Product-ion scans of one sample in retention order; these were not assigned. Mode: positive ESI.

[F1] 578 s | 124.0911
tall (over 40%) at m/z 124.091.
short (up to 10%) at m/z 83.065,108.062.

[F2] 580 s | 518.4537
tall (over 40%) at m/z 264.272,518.451.
medium (10 to 40%) at m/z 127.041,282.274,515.364,516.316.
short (up to 10%) at m/z 177.176,206.045,313.277,470.407,502.498,505.448,516.400,516.462.

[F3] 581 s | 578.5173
tall (over 40%) at m/z 578.509.
medium (10 to 40%) at m/z 575.466.
short (up to 10%) at m/z 179.073,241.196,279.229,303.227,312.333,325.219,347.262,349.268,572.847,575.419,575.560,576.450.

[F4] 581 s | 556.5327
tall (over 40%) at m/z 538.519,539.520,556.526.
medium (10 to 40%) at m/z 266.284,267.288,284.297,538.464,539.467.
short (up to 10%) at m/z 83.086,139.114,149.136,262.252,263.244,553.353.

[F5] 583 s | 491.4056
tall (over 40%) at m/z 491.406.
short (up to 10%) at m/z 123.119,131.090,213.163,252.269,255.285,266.965,400.155,431.289,442.244,448.444,487.957,488.373,489.421.

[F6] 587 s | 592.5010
tall (over 40%) at m/z 349.272,592.498.
medium (10 to 40%) at m/z 327.288,335.256,350.271,589.246,589.481,589.566,590.482.
short (up to 10%) at m/z 107.085,200.027,213.194,265.138,282.291.

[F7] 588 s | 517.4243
tall (over 40%) at m/z 264.270,517.420.
medium (10 to 40%) at m/z 252.270,282.280.
short (up to 10%) at m/z 119.896,256.275,258.097,263.758,265.276,490.505,502.504,514.460,515.347,515.466.

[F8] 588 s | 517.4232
tall (over 40%) at m/z 264.269,517.423.
medium (10 to 40%) at m/z 252.273,265.272,282.282.
short (up to 10%) at m/z 82.071,107.090,181.145,236.238,271.838,283.287,331.263,502.505,515.353.

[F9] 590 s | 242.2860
tall (over 40%) at m/z 242.285.
short (up to 10%) at m/z 85.104.

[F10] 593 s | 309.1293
tall (over 40%) at m/z 93.073,120.080,137.140,149.125,181.036,203.182,245.222,264.248,307.307.

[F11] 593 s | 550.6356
tall (over 40%) at m/z 550.628.
medium (10 to 40%) at m/z 298.352.
short (up to 10%) at m/z 179.138,195.065,239.250,262.257,264.268,308.336,360.193,429.326,534.520,543.339,548.347,548.467.

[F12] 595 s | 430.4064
tall (over 40%) at m/z 430.408.
medium (10 to 40%) at m/z 111.122,164.080,359.348.
short (up to 10%) at m/z 85.032,95.091,144.999,386.374,387.316,410.440,427.314,428.347,428.826.

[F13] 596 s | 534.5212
tall (over 40%) at m/z 264.272,520.506,532.472.
medium (10 to 40%) at m/z 236.240,252.273,265.275,282.282,514.463,534.524.
short (up to 10%) at m/z 137.137,255.237,264.197,531.387,531.563.

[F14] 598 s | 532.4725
tall (over 40%) at m/z 532.472.
short (up to 10%) at m/z 153.155,164.146,265.265,276.232,277.234,278.286,331.255,376.357,404.373,514.401,514.458,515.468,530.497.

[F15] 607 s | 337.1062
tall (over 40%) at m/z 337.106.
short (up to 10%) at m/z 165.123,169.044,201.086,237.084.

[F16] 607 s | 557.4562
tall (over 40%) at m/z 557.449.
medium (10 to 40%) at m/z 79.057,175.153,262.253,282.110,299.194,554.334,555.216,555.445.
short (up to 10%) at m/z 109.108,149.071,337.320,541.484,555.492.

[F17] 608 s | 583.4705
tall (over 40%) at m/z 581.453,583.469.
medium (10 to 40%) at m/z 264.274,301.214,325.214,326.224,581.408.
short (up to 10%) at m/z 123.120,125.138,276.206,302.224,308.304,495.434,580.527.

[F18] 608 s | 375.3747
tall (over 40%) at m/z 375.375.
medium (10 to 40%) at m/z 137.114.
short (up to 10%) at m/z 98.111,136.106,151.118,207.135,226.219,261.244,269.299,360.354,361.359,373.155,373.310,373.382.

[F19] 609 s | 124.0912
tall (over 40%) at m/z 124.090.
short (up to 10%) at m/z 83.066,107.065.

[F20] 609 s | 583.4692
tall (over 40%) at m/z 581.454,583.470.
medium (10 to 40%) at m/z 301.215,325.210.
short (up to 10%) at m/z 299.141,301.171,302.213,304.240,305.243,326.215,551.065,580.482,581.393,581.521.

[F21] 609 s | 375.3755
tall (over 40%) at m/z 375.374.
medium (10 to 40%) at m/z 137.110.
short (up to 10%) at m/z 83.112,135.096,149.110,256.068,304.280,327.293,333.164,357.318,360.363,369.086,373.298,373.359.

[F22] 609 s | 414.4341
tall (over 40%) at m/z 396.425,414.433.
medium (10 to 40%) at m/z 366.418,397.421.
short (up to 10%) at m/z 83.088,120.971,161.094,232.206,255.152,367.734,370.351,379.386,394.399,395.407.

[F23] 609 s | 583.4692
tall (over 40%) at m/z 581.453,583.468.
medium (10 to 40%) at m/z 301.212.
short (up to 10%) at m/z 263.244,264.266,299.149,303.235,325.215,342.245,495.447,580.519,581.284,581.346,581.391.

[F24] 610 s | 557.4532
tall (over 40%) at m/z 557.454.
medium (10 to 40%) at m/z 264.271,540.483,554.551.
short (up to 10%) at m/z 109.105,248.236,259.244,303.230,329.277,337.331,536.531,541.488,554.865,555.485.

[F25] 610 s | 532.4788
tall (over 40%) at m/z 532.472.
medium (10 to 40%) at m/z 390.373,514.462.
short (up to 10%) at m/z 125.102,220.129,280.267,331.257,332.287,346.318,444.493,515.470,516.485,517.465,530.509.

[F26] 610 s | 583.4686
tall (over 40%) at m/z 581.453,583.471.
medium (10 to 40%) at m/z 301.210,303.231,325.209.
short (up to 10%) at m/z 148.119,163.116,264.252,284.741,299.138,305.253,308.300,326.211,495.445.

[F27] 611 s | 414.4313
tall (over 40%) at m/z 396.419,414.428.
medium (10 to 40%) at m/z 366.398,378.412,397.422,412.398.
short (up to 10%) at m/z 109.106,127.112,212.079,309.026,372.346,395.402,399.898,406.452.

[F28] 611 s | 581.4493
tall (over 40%) at m/z 581.451.
medium (10 to 40%) at m/z 301.213.
short (up to 10%) at m/z 163.043,227.114,245.209,250.261,262.231,299.140,325.209,331.284,429.377,495.452,578.652,579.671.

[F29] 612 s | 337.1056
tall (over 40%) at m/z 337.106.
medium (10 to 40%) at m/z 335.070,335.184.
short (up to 10%) at m/z 164.050,295.204,332.737.

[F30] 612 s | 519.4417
tall (over 40%) at m/z 519.436.
short (up to 10%) at m/z 99.084,155.183,178.092,242.074,249.111,364.103,405.209,499.404,516.374,517.294,517.317,517.416,517.509.

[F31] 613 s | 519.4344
tall (over 40%) at m/z 519.438.
medium (10 to 40%) at m/z 516.358.
short (up to 10%) at m/z 137.062,177.039,209.148,236.205,264.277,341.208,516.470,516.523,517.252,517.342,517.367,517.477.

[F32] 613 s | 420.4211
tall (over 40%) at m/z 420.420.
short (up to 10%) at m/z 123.084,142.096,203.053,221.061,233.220,321.148,333.197,336.324,350.381,356.349,372.356,404.427,418.387.

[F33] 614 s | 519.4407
tall (over 40%) at m/z 519.437.
short (up to 10%) at m/z 81.075,239.096,268.260,372.826,442.426,516.319,516.377,516.467,517.245,517.304,517.334,517.365,517.456.

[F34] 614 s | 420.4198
tall (over 40%) at m/z 420.421.
short (up to 10%) at m/z 165.146,174.154,182.101,221.065,258.274,313.198,321.142,372.364,392.435,400.363,402.414,418.358,418.436.

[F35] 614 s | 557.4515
tall (over 40%) at m/z 557.455.
medium (10 to 40%) at m/z 329.244,536.546,555.482.
short (up to 10%) at m/z 242.295,264.271,270.277,285.245,285.300,286.293,313.269,537.549,554.557,555.551.

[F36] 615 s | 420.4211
tall (over 40%) at m/z 420.421.
short (up to 10%) at m/z 124.119,180.138,182.192,190.160,321.103,321.153,344.264,364.174,373.389,376.846,402.410,418.370,418.404.

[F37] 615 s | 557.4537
tall (over 40%) at m/z 557.456.
medium (10 to 40%) at m/z 329.244,536.547.
short (up to 10%) at m/z 284.295,298.315,299.313,300.287,316.320,330.251,331.146,537.540,554.446,554.558,555.397.

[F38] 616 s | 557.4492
tall (over 40%) at m/z 329.243,557.454.
medium (10 to 40%) at m/z 256.262,262.254,280.307,298.312,536.534,537.405,537.551,554.550,555.557.
short (up to 10%) at m/z 330.246,520.486,554.434.

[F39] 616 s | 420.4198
tall (over 40%) at m/z 420.421.
medium (10 to 40%) at m/z 321.143,372.366,377.187.
short (up to 10%) at m/z 146.962,219.125,279.134,349.364,373.375,400.364,402.406,418.261,418.297,418.352.

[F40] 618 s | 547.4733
tall (over 40%) at m/z 165.089,209.137,268.268,298.346,333.318,545.276,545.362,545.489.
medium (10 to 40%) at m/z 82.042,109.099,149.134,262.196,265.221,545.200.

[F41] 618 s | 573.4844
tall (over 40%) at m/z 573.486.
medium (10 to 40%) at m/z 570.467,571.472,571.528.
short (up to 10%) at m/z 114.060,137.071,161.131,333.287,375.888,422.139,437.361,509.253,558.494,571.270.

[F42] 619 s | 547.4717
tall (over 40%) at m/z 269.248,298.355,545.465,547.476.
medium (10 to 40%) at m/z 109.092,177.127,203.187,264.271,281.251,283.262,540.777,544.511,545.367,545.540.

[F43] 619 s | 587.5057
tall (over 40%) at m/z 283.264.
medium (10 to 40%) at m/z 123.122,135.121,219.213,237.221,263.251,284.270,299.139,305.250,495.439,584.480.
short (up to 10%) at m/z 161.137,306.257,308.271.

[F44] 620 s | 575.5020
tall (over 40%) at m/z 575.500.
medium (10 to 40%) at m/z 85.106,573.353.
short (up to 10%) at m/z 81.078,83.091,97.103,109.102,138.138,185.157,264.236,523.044,555.375,561.549,573.461.

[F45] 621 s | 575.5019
tall (over 40%) at m/z 575.505.
short (up to 10%) at m/z 85.106,93.073,95.091,109.107,111.078,123.121,149.142,177.165,239.229,240.245,550.433,551.055,572.447.

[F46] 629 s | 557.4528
tall (over 40%) at m/z 557.457.
short (up to 10%) at m/z 81.073,97.069,200.205,260.276,262.251,278.258,282.267,303.176,359.311,519.516,554.497,554.556,555.523.

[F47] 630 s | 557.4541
tall (over 40%) at m/z 557.456.
short (up to 10%) at m/z 81.078,178.126,206.161,236.214,257.218,280.265,303.234,314.273,468.409,513.433,549.714,555.401,555.518.

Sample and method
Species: Homo sapiens
MS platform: impact
Time: day 2
Extract: ethanol-water (9:1)
Material: feces
Clinical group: healthy
Method: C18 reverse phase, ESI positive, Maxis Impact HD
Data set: Malawi Legume Study
